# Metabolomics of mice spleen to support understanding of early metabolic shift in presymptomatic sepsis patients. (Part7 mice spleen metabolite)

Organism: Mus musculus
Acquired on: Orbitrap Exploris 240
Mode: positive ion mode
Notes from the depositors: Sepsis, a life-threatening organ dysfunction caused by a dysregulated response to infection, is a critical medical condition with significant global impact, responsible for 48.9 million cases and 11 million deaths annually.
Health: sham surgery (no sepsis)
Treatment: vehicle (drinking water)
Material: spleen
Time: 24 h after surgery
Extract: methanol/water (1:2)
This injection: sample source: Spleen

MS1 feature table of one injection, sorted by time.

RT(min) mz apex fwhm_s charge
7.03 732.812 3.9e5 3 -
7.03 316.223 3.8e5 3 -
7.03 819.423 3.7e5 3 -
7.03 772.380 3.4e5 3 -
7.03 775.318 2.9e5 5 -
7.03 778.414 2.6e5 5 -
7.04 529.330 2.0e6 3 2
7.04 445.288 8.4e5 3 2
7.04 767.753 6.8e5 3 3
7.04 378.239 5.5e5 3 -
7.04 299.140 4.6e5 3 -
7.04 737.333 3.8e5 3 -
7.04 763.323 3.7e5 3 -
7.04 376.224 3.1e5 5 -
7.05 276.126 8.9e5 3 -
7.05 803.663 8.0e5 5 -
7.05 342.238 7.3e5 3 -
7.05 803.962 7.1e5 4 1
7.05 479.229 6.2e5 3 -
7.05 111.117 5.9e5 3 -
7.05 69.070 4.3e5 3 -
7.05 735.329 2.9e5 3 -
7.05 670.136 2.8e5 4 -
7.06 803.762 9.8e5 3 -
7.06 803.862 9.6e5 3 -
7.06 730.875 9.1e5 3 -
7.06 730.785 8.9e5 3 -
7.06 467.301 8.9e5 3 2
7.06 730.693 8.2e5 3 -
7.06 730.967 6.9e5 3 1
7.06 730.603 6.6e5 3 -
7.06 203.121 6.3e5 3 -
7.06 808.763 6.0e5 2 -
7.06 803.562 5.5e5 4 2
7.06 364.234 5.0e5 3 -
7.06 892.956 4.6e5 4 -
7.06 815.768 4.5e5 3 -
7.06 808.662 4.3e5 4 -
7.06 815.969 4.2e5 3 -
7.06 741.792 4.2e5 3 -
7.06 893.067 4.1e5 3 -
7.06 892.844 3.8e5 3 3
7.06 815.868 3.7e5 4 -
7.06 731.058 3.5e5 4 -
7.06 816.068 3.4e5 3 -
7.06 213.110 3.1e5 3 -
7.06 808.960 2.8e5 5 -
7.07 630.929 2.2e6 3 -
7.07 631.129 1.7e6 3 -
7.07 630.728 1.4e6 3 -
7.07 631.330 1.2e6 3 -
7.07 631.530 6.8e5 3 -
7.07 918.866 6.2e5 3 -
7.07 919.266 5.5e5 3 -
7.07 732.149 5.5e5 3 -
7.07 766.390 5.2e5 3 -
7.07 453.344 4.8e5 3 -
7.07 882.479 4.6e5 3 -
7.07 741.697 4.5e5 4 -
7.07 732.060 4.5e5 3 -
7.07 325.222 3.8e5 4 -
7.07 731.149 3.5e5 3 -
7.07 803.462 3.4e5 3 -
7.07 794.155 3.3e5 3 -
7.07 808.862 3.2e5 3 -
7.07 595.649 3.1e5 3 -
7.07 805.262 2.8e5 3 -
7.07 735.420 2.7e5 5 -
7.07 720.646 2.6e5 3 -
7.08 443.323 9.0e5 2 -
7.08 489.315 8.6e5 3 2
7.08 766.057 8.5e5 3 -
7.08 765.890 7.2e5 3 3
7.08 919.067 7.0e5 3 -
7.08 705.139 5.3e5 3 -
7.08 846.468 4.6e5 4 -
7.08 770.882 3.9e5 2 -
7.08 919.466 3.9e5 3 -
7.08 845.665 3.7e5 5 -
7.09 281.184 1.5e6 4 1
7.09 769.243 1.5e6 3 1
7.09 846.067 1.3e6 3 -
7.09 769.152 1.3e6 4 -
7.09 769.335 1.3e6 4 1
7.09 769.061 1.1e6 4 1
7.09 846.167 1.1e6 3 -
7.09 845.966 1.1e6 5 -
7.09 845.867 8.5e5 5 2
7.09 770.425 8.0e5 3 1
7.09 770.518 7.6e5 4 -
7.09 845.767 6.6e5 4 2
7.09 806.418 6.4e5 3 -
7.09 806.168 6.4e5 3 2
7.09 770.607 6.2e5 3 -
7.09 769.517 6.2e5 3 -
7.09 768.971 5.8e5 3 -
7.09 484.313 5.7e5 3 -
7.09 706.308 5.3e5 3 -
7.09 705.057 5.1e5 3 3
7.09 578.298 4.9e5 3 -
7.09 770.699 4.8e5 3 -
7.09 705.224 4.7e5 3 1
7.09 706.392 4.4e5 3 -
7.09 939.963 4.3e5 4 -
7.09 770.792 4.3e5 3 -
7.09 777.899 4.2e5 4 -
7.09 358.270 3.9e5 5 -
7.09 506.295 3.8e5 3 -
7.09 706.475 3.8e5 3 -
7.09 939.739 3.4e5 4 3
7.09 939.851 3.3e5 4 -
7.09 805.919 3.2e5 3 -
7.09 777.728 3.1e5 3 3
7.09 199.133 2.7e5 4 -
7.10 511.328 9.3e5 3 2
7.10 721.424 9.2e5 3 3
7.10 769.426 7.7e5 3 -
7.10 88.022 7.3e5 3 -
7.10 263.149 5.2e5 3 -
7.10 600.280 5.1e5 3 1
7.10 847.367 3.8e5 4 -
7.10 245.138 3.6e5 3 -
7.10 645.136 3.3e5 3 -
7.10 770.971 3.1e5 4 -
7.10 847.569 3.0e5 4 -
7.10 185.117 2.6e5 17 -
7.12 241.204 2.4e6 3 -
7.12 228.232 1.8e6 3 1
7.13 852.944 1.8e6 3 -
7.13 366.236 1.2e6 3 -
7.13 852.443 1.1e6 3 1
7.13 533.341 9.7e5 3 -
7.13 682.356 8.3e5 3 -
7.13 682.557 8.1e5 3 -
7.13 213.160 5.4e5 3 -
7.13 682.757 5.3e5 3 -
7.13 280.238 5.3e5 3 -
7.13 696.400 3.7e5 3 -
7.13 696.232 3.6e5 3 -
7.13 815.220 2.7e5 3 -
7.14 159.065 2.6e6 4 1
7.14 852.693 1.8e6 3 2
7.14 627.688 1.5e6 3 3
7.14 219.138 8.8e5 3 -
7.14 335.134 5.1e5 4 -
7.14 301.162 4.9e5 3 -
7.14 701.364 3.0e5 3 -
7.14 269.136 2.7e5 4 -
7.15 921.870 2.0e6 3 -
7.15 768.727 1.7e6 3 -
7.15 921.669 1.6e6 3 1
7.15 922.270 1.5e6 3 -
7.15 229.227 1.0e6 3 -
7.15 768.059 8.8e5 3 -
7.15 555.354 8.5e5 3 2
7.15 552.843 7.8e5 3 2
7.15 921.468 7.3e5 3 1
7.15 753.721 6.8e5 3 3
7.15 373.090 6.5e5 3 -
7.15 366.176 5.3e5 3 -
7.15 904.663 5.3e5 3 -
7.15 229.143 5.2e5 3 -
7.15 780.441 3.6e5 3 -
7.15 241.141 3.3e5 4 -
7.16 768.226 2.3e6 3 3
7.16 922.070 2.0e6 3 -
7.16 753.887 7.5e5 3 -
7.16 577.367 7.4e5 3 -
7.16 173.117 5.6e5 3 -
7.16 904.262 5.3e5 3 -
7.16 904.463 5.0e5 3 -
7.16 109.101 4.6e5 6 -
7.16 195.099 3.9e5 3 -
7.16 904.865 3.2e5 3 -
7.16 658.769 3.0e5 3 -
7.16 186.149 2.8e5 4 -
7.17 536.342 6.6e5 3 -
7.17 107.085 5.0e5 6 -
7.17 223.130 4.8e5 5 -
7.17 614.838 4.6e5 3 -
7.17 973.297 4.2e5 3 -
7.17 780.399 4.0e5 4 -
7.17 811.082 3.4e5 3 3
7.17 321.131 3.2e5 3 -
7.17 163.075 2.6e5 5 -
7.18 599.380 5.3e5 3 2
7.18 811.249 4.5e5 3 -
7.18 695.500 4.1e5 3 -
7.18 695.643 3.7e5 3 -
7.18 378.239 3.5e5 3 -
7.18 973.496 3.4e5 5 -
7.18 811.583 3.2e5 3 -
7.18 973.094 2.6e5 3 -
7.19 726.095 7.0e5 3 3
7.19 805.682 6.0e5 3 2
7.19 621.393 4.6e5 3 -
7.19 443.323 4.3e5 3 -
7.19 805.433 4.1e5 3 2
7.19 644.948 4.0e5 3 -
7.19 644.748 3.6e5 3 -
